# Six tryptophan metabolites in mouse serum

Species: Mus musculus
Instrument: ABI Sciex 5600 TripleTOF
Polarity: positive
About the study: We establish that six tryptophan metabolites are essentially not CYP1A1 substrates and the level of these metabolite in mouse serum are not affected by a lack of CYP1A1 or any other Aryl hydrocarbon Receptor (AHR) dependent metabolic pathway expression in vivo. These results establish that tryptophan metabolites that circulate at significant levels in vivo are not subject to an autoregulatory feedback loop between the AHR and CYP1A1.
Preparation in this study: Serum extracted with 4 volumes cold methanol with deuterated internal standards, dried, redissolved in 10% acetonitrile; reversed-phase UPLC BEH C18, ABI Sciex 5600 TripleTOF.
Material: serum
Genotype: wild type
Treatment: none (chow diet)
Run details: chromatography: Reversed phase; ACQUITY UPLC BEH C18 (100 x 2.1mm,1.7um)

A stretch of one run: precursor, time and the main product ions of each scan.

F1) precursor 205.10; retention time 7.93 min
-----
55.933   15
67.056   67
72.935   79
77.038   18
91.053   98
105.069   21
115.064   66
141.067   49
149.024   100
161.094   52
-----

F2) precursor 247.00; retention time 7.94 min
-----
115.056   15
130.940   32
170.095   55
199.046   80
201.082   100
219.138   63
229.142   85
246.998   22
-----

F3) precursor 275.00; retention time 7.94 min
-----
121.066   9
159.093   27
189.032   100
215.971   6
229.095   6
-----

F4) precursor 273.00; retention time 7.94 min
-----
81.070   20
95.081   5
123.082   18
151.085   27
169.084   100
199.035   8
237.158   17
255.165   35
-----

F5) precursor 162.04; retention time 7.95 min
-----
55.936   6
70.065   27
73.027   100
99.967   11
116.046   16
116.071   91
130.071   12
134.064   18
144.064   12
-----

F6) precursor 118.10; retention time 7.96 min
-----
55.934   17
56.943   3
57.057   2
58.064   100
59.072   25
59.930   2
71.929   31
72.080   3
72.937   67
89.938   21
-----

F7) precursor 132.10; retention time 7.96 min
-----
55.935   8
62.930   17
71.927   17
71.938   11
72.927   13
72.937   33
73.937   30
86.095   17
89.940   29
90.902   100
90.941   40
113.956   10
114.959   2
-----

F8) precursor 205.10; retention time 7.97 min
-----
79.054   16
81.072   31
130.925   100
132.085   20
159.080   88
188.070   96
205.099   50
-----

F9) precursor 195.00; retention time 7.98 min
-----
77.037   17
91.054   41
91.058   18
93.071   84
121.094   21
125.061   11
145.074   35
149.089   100
149.099   24
163.074   55
167.106   50
177.094   26
-----

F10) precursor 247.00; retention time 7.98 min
-----
62.982   79
202.868   94
229.136   100
-----

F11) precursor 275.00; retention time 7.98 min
-----
93.069   22
142.069   27
164.063   10
170.061   100
-----

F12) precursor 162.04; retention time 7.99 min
-----
57.942   4
70.063   8
73.029   100
116.070   50
144.063   18
-----

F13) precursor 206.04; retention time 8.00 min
-----
160.097   100
-----

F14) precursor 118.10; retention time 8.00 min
-----
55.934   44
56.940   3
58.065   100
59.073   29
59.928   9
71.928   41
72.936   90
76.934   10
89.938   21
-----

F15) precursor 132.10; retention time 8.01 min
-----
55.932   18
56.936   10
62.927   32
71.930   22
72.937   80
73.938   23
89.940   42
90.904   100
90.938   26
113.959   22
-----

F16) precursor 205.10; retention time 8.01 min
-----
77.042   21
101.057   48
130.927   47
146.063   100
149.013   43
149.027   22
190.121   65
-----

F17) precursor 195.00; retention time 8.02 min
-----
77.037   19
79.056   39
81.064   100
93.072   21
97.060   32
121.065   60
149.052   26
149.098   53
153.095   40
163.070   62
177.093   36
177.124   58
177.163   29
-----

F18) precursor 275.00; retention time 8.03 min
-----
130.066   100
173.959   46
211.084   64
-----

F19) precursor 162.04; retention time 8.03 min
-----
57.933   4
70.067   32
73.028   100
116.068   51
-----

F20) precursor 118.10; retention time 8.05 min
-----
55.935   14
56.942   3
58.065   100
59.073   21
59.931   2
71.930   31
72.936   71
76.930   3
89.937   23
-----

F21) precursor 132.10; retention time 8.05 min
-----
55.933   8
56.934   8
62.928   21
71.929   33
72.933   64
72.940   14
73.938   48
86.094   12
89.941   27
90.902   100
90.943   37
103.954   5
117.058   8
-----

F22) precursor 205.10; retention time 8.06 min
-----
55.019   55
105.066   57
115.057   89
127.048   62
146.063   100
149.029   67
163.110   70
-----

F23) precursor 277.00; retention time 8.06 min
-----
219.091   100
-----

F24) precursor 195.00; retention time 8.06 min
-----
56.962   20
77.036   23
81.072   100
83.953   16
93.068   17
95.050   35
121.098   10
121.106   20
135.043   31
136.960   73
149.057   22
163.070   11
163.081   11
166.980   23
167.110   57
177.089   12
-----

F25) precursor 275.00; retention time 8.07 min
-----
55.935   7
130.063   100
139.020   33
147.041   22
169.070   48
188.072   13
211.043   54
211.090   27
-----

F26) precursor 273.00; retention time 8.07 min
-----
79.052   34
95.083   9
105.073   15
123.080   41
132.101   8
156.987   42
158.995   18
169.103   13
185.060   7
195.060   7
254.863   15
255.167   100
-----

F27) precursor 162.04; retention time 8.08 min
-----
55.936   6
70.067   14
73.028   100
116.073   32
116.085   7
119.046   5
129.065   10
134.065   12
134.078   2
-----

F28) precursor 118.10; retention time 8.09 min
-----
55.935   22
56.942   3
57.932   3
58.065   100
58.937   9
59.073   25
61.927   4
71.929   44
72.937   86
76.930   9
89.939   17
-----

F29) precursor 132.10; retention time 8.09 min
-----
55.933   15
62.924   8
62.932   14
71.933   50
72.935   82
73.937   52
89.938   44
90.905   100
90.941   45
113.953   24
113.966   3
-----

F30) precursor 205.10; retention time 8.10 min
-----
130.937   100
149.024   59
159.085   55
-----
